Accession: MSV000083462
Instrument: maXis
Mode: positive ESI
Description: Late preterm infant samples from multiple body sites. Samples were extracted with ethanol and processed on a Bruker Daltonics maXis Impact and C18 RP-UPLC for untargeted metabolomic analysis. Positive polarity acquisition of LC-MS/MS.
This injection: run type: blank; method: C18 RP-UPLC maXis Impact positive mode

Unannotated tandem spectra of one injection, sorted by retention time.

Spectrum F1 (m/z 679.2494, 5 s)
[365.1369,100] [337.1033,58] [366.1403,21] [338.1051,12] [622.0289,7] [367.1417,4]

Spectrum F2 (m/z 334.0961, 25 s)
[149.0595,100] [105.0344,27] [150.0638,10] [215.0235,4]

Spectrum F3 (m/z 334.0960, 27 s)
[149.0588,100] [105.0332,32] [215.0246,5] [150.0658,5] [151.0631,4]

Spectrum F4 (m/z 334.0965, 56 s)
[149.0586,100] [105.0334,23] [150.0632,14] [215.0219,4]

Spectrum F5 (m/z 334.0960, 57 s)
[149.0588,100] [105.0343,34] [150.0639,12] [215.0282,4] [197.0084,4]

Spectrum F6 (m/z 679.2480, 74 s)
[365.1351,100] [337.1047,46] [366.1374,25] [338.1086,7] [367.1402,4] [622.0240,4]

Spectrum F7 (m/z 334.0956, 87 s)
[149.0592,100] [105.0334,23] [150.0612,8] [215.0218,7] [197.0117,4]

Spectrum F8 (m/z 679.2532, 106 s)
[365.1363,100] [337.1046,44] [366.1400,16] [338.1071,9] [622.0258,4] [339.1141,3]

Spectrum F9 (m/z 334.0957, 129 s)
[149.0590,100] [105.0328,25] [215.0244,12] [150.0639,6] [197.0139,4]

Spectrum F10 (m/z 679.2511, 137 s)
[365.1352,100] [337.1036,58] [366.1389,24] [338.1053,9] [622.0246,4]

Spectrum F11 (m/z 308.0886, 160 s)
[124.0860,100] [204.0435,87] [123.0786,80] [241.1065,76] [184.0058,71] [148.0500,55] [120.0441,50] [136.0387,38] [108.0444,24] [308.0886,23] [213.1126,17] [96.0686,17] [186.0314,16] [122.0698,14]

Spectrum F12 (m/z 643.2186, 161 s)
[365.1359,100] [366.1394,26] [301.0736,10] [337.1036,5] [602.0250,4]

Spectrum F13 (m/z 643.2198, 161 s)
[365.1361,100] [366.1390,25] [301.0713,12] [602.0261,4] [367.1400,3] [337.1089,3]

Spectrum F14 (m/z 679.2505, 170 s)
[365.1354,100] [337.1035,38] [366.1416,20] [338.1066,6]

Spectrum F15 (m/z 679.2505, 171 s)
[365.1363,100] [337.1050,64] [366.1401,18] [338.1067,12] [622.0277,5] [367.1398,4]

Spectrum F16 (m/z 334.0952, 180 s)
[149.0594,100] [105.0319,21] [150.0607,12] [215.0193,7] [178.9993,5] [106.0362,4]

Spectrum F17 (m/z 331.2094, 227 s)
[149.0599,100] [331.2089,38] [105.0326,19] [150.0627,11] [215.0217,9] [329.1889,4]

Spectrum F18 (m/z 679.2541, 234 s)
[365.1360,100] [337.1054,50] [366.1410,23] [338.1090,9]

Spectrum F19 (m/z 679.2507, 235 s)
[365.1355,100] [337.1039,49] [366.1398,30] [338.1068,12] [622.0278,4] [367.1409,3]

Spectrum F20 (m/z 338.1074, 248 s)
[338.1066,100] [215.0231,53] [105.0346,24]

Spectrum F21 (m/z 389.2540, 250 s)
[389.2494,100] [197.0132,12] [179.0017,10] [215.0182,9] [149.0567,5]

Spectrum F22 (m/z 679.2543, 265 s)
[365.1357,100] [337.1042,51] [366.1412,20] [338.1077,10]

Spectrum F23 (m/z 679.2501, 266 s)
[365.1356,100] [337.1044,47] [366.1360,21] [338.1074,9] [337.0621,4]

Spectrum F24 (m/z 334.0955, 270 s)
[149.0593,100] [105.0333,15] [215.0197,9] [150.0623,9] [197.0101,5]

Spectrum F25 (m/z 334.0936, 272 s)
[149.0595,100] [105.0338,28] [150.0639,14] [215.0207,8] [331.2140,5] [106.0361,5] [178.9990,5] [197.0101,5] [149.0282,4]

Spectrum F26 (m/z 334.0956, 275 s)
[149.0586,100] [105.0337,36] [215.0247,12] [150.0640,9] [197.0087,7] [179.0030,7]

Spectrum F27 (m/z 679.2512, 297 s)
[365.1353,100] [337.1062,56] [366.1418,19] [338.1089,12]

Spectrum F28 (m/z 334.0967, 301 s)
[149.0590,100] [105.0340,21] [150.0626,9] [215.0203,6]

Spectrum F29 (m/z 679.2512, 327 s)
[365.1347,100] [337.1045,43] [366.1403,16] [338.1042,6] [367.1441,5]

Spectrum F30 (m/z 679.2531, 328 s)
[365.1368,100] [337.1064,44] [366.1408,23] [338.1086,6] [367.1420,3]

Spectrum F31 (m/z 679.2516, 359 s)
[365.1354,100] [337.1059,54] [366.1407,24] [338.1055,10] [367.1394,4]

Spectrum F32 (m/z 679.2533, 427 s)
[365.1351,100] [337.1039,51] [366.1416,20] [338.1082,15]

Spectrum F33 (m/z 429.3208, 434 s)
[429.3181,100] [407.0561,12] [149.0615,10] [105.0334,7] [197.0125,6] [285.0654,6] [215.0202,5] [311.2855,5]

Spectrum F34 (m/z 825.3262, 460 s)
[511.2099,100] [512.2155,30] [337.1040,12] [513.2192,5]

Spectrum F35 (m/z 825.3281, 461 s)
[511.2112,100] [512.2134,30] [337.1043,13] [513.2133,7]

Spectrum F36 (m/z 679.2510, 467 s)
[365.1370,100] [337.1047,40] [366.1400,21] [338.1059,8] [677.4460,5] [367.1391,4]

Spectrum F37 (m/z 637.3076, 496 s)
[581.2440,100] [637.3087,40] [582.2480,38] [525.1796,30] [393.0879,30] [337.0236,23] [526.1819,11] [394.0899,9] [147.1145,8] [583.2555,8] [469.1219,6] [239.0471,4] [581.1508,4] [470.1188,3]

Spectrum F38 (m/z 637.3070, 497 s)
[581.2446,100] [393.0854,35] [582.2484,32] [637.3038,32] [337.0241,28] [525.1782,28] [526.1885,10] [239.0462,9] [338.0328,8] [583.2394,7] [337.1038,6] [469.1213,6] [394.0903,6] [148.1201,6]

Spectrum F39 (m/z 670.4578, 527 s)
[670.4575,100] [667.3983,7] [337.1039,7] [668.4071,5] [370.8215,3]

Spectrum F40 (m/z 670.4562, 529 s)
[670.4579,100] [667.4044,9] [337.1062,4]

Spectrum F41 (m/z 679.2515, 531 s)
[365.1364,100] [337.1054,43] [366.1424,20] [338.1095,9]

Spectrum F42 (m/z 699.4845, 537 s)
[699.4769,100] [337.1032,6] [401.3500,5] [117.0907,4] [447.3042,4]

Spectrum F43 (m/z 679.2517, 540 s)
[365.1370,100] [337.1078,41] [366.1417,19] [338.1097,10] [87.0463,3] [367.1401,3]

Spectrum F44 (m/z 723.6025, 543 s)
[723.6028,100] [679.4479,2]

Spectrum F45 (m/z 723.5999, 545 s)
[723.6033,100]

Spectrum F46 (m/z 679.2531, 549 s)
[365.1363,100] [337.1058,50] [645.6312,28] [366.1414,23] [381.3874,21] [338.1104,13] [646.6377,11] [364.3573,5] [382.3884,5] [663.6450,4]

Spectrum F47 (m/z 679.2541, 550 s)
[365.1370,100] [337.1048,43] [645.6324,32] [381.3822,19] [366.1367,16] [646.6288,10] [338.1078,9] [364.3560,8] [382.3876,5] [661.6207,4]

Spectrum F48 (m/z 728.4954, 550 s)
[728.4966,100] [725.8380,20] [725.4955,15] [726.5000,9] [726.1629,8] [505.3373,3] [389.2428,3] [390.2494,2]

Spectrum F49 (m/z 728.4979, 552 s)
[728.4993,100] [725.8326,20] [337.1040,14] [725.4918,13] [726.1683,13] [726.4814,4] [726.8296,4]

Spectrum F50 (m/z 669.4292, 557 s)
[669.4298,100] [667.4069,17] [646.4398,9] [646.9172,6] [337.1006,5]

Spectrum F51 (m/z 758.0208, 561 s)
[758.0201,100] [117.0894,3]

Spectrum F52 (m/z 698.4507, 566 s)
[698.4525,100] [384.3263,10] [117.0902,6] [87.0439,5] [401.3492,5]

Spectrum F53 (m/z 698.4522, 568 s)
[698.4490,100] [384.3244,22] [401.3515,8] [675.9544,8] [675.4482,7] [676.4523,6] [417.2369,5]

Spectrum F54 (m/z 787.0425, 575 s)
[787.0440,100] [785.5389,11]

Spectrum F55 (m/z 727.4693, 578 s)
[727.4766,100] [725.8275,19] [725.4971,19] [175.1325,9] [117.0902,9] [704.4658,8] [704.9700,8] [108.0851,7] [186.1240,6] [195.8008,6] [533.3225,5] [137.1067,5]

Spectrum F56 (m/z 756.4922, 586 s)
[756.4912,100] [734.0001,5] [337.1038,5] [531.3182,4]

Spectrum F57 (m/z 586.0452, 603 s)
[558.0193,100] [586.0451,34] [475.9929,12] [559.0254,11] [494.0064,7]

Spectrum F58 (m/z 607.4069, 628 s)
[607.4059,100] [203.1109,18] [232.1312,15] [405.2152,9] [310.3055,7] [289.1246,6] [563.3772,6] [307.1407,5] [324.2894,5] [377.2406,5] [588.3848,4] [174.0932,4] [447.2876,4] [505.3509,4]

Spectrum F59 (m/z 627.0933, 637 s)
[624.0345,100] [627.0865,32] [625.0325,10] [623.0287,8] [542.0103,8] [203.1123,5] [625.3875,4] [347.1762,4] [560.0178,4] [310.1939,3] [541.0089,3] [337.1109,3] [623.3884,3]

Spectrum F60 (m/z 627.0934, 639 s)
[624.0339,100] [627.0875,19] [625.0359,18] [623.0361,15] [542.0101,6] [541.0055,5] [479.9953,4]

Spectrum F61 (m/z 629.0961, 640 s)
[629.0964,100] [626.7538,64] [627.0873,54] [627.4219,44] [203.1096,12] [232.1332,8] [627.4736,7] [626.0812,7] [626.3948,5] [563.3860,5] [447.2924,4] [467.3034,4] [331.2055,4] [505.3389,4]

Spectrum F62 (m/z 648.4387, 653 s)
[648.4405,100] [337.1045,62] [646.4394,26] [646.1025,17] [646.7709,13] [338.1076,12] [447.2852,6] [313.2018,5] [203.1056,4] [351.7253,4] [621.4254,3] [505.3304,3] [563.3875,3] [496.3277,3]

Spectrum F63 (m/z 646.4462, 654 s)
[337.1046,100] [203.1113,34] [467.3068,28] [505.3387,27] [447.2910,25] [438.2892,23] [563.3875,22] [281.1706,20] [289.1293,19]

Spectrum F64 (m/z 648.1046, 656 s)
[648.1057,100] [337.1042,66] [646.4341,19] [646.0945,19] [338.1026,7] [563.3786,7] [389.2466,6] [409.2652,5] [621.4323,5] [117.0929,5] [380.2400,4] [467.8146,4]

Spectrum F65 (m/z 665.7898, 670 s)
[665.7846,100] [337.1051,28] [252.1445,15] [438.2905,14] [463.2591,12] [223.1326,12] [405.2174,12] [447.2877,12] [232.1320,11] [409.2677,11] [435.2791,10] [464.3014,10] [496.3241,9] [203.1091,9]

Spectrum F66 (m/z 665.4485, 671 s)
[665.4457,100] [337.1044,27] [117.0890,20] [621.4235,18] [232.1322,17] [496.3322,17] [338.1122,16] [223.1292,15] [563.3797,13] [663.4645,13] [371.2224,11] [526.3596,11]

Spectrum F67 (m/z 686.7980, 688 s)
[686.8008,100] [684.7904,27] [685.1288,21] [563.3766,9] [337.1038,8] [679.4566,6] [347.1727,6]

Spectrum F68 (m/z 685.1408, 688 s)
[685.1324,100] [337.1047,22] [554.3691,22] [683.3661,22] [409.2655,20] [680.4563,18] [525.3507,17] [679.4650,15]

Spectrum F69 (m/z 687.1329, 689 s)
[687.1311,100] [685.1295,21] [685.4659,17] [684.7849,11] [438.2891,7] [467.3044,6] [371.2406,5] [505.3309,5]

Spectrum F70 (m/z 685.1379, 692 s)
[685.1346,100] [117.0930,35] [496.3435,33]

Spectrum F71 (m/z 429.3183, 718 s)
[429.3197,100] [427.3045,12] [149.0642,3] [133.9704,3]

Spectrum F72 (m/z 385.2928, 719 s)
[385.2937,100] [383.2755,7] [341.1931,5] [149.0590,4]

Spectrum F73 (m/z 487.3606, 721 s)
[487.3614,100] [419.1757,5] [485.3461,4] [199.0744,3] [377.8005,2]

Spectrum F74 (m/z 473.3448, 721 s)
[473.3446,100] [471.3375,11] [307.1024,3] [251.0496,2] [423.1706,2]

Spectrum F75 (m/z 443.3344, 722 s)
[443.3348,100] [199.0720,3] [441.3158,3] [299.1638,2] [441.3579,2] [399.2421,1] [401.1723,1] [437.1885,1] [243.1016,1]

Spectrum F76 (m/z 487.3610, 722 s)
[487.3611,100] [419.1772,5] [437.1851,3] [485.3719,3] [421.2354,2] [401.1692,2] [485.2865,1]

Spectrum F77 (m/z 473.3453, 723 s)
[473.3453,100] [471.3614,18] [336.8026,2] [405.1642,2] [423.1679,1] [470.3218,1]

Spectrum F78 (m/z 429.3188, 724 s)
[429.3197,100] [427.3384,15] [260.9004,4]

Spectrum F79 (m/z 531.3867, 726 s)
[531.3857,100] [381.8012,14] [426.7997,13] [336.8019,11] [379.8002,9] [424.8043,9] [318.7939,6] [529.3652,6] [444.8071,6] [529.3988,5] [226.8946,5] [489.7992,5] [334.8057,5] [354.8103,4]

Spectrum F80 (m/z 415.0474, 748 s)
[149.0594,100] [105.0335,45] [283.0245,27] [238.9983,19] [150.9825,16] [212.9832,14] [150.0614,12] [195.0099,11] [168.9964,6] [194.9748,6] [265.0093,6] [230.9937,5] [176.9969,4] [284.0297,4]
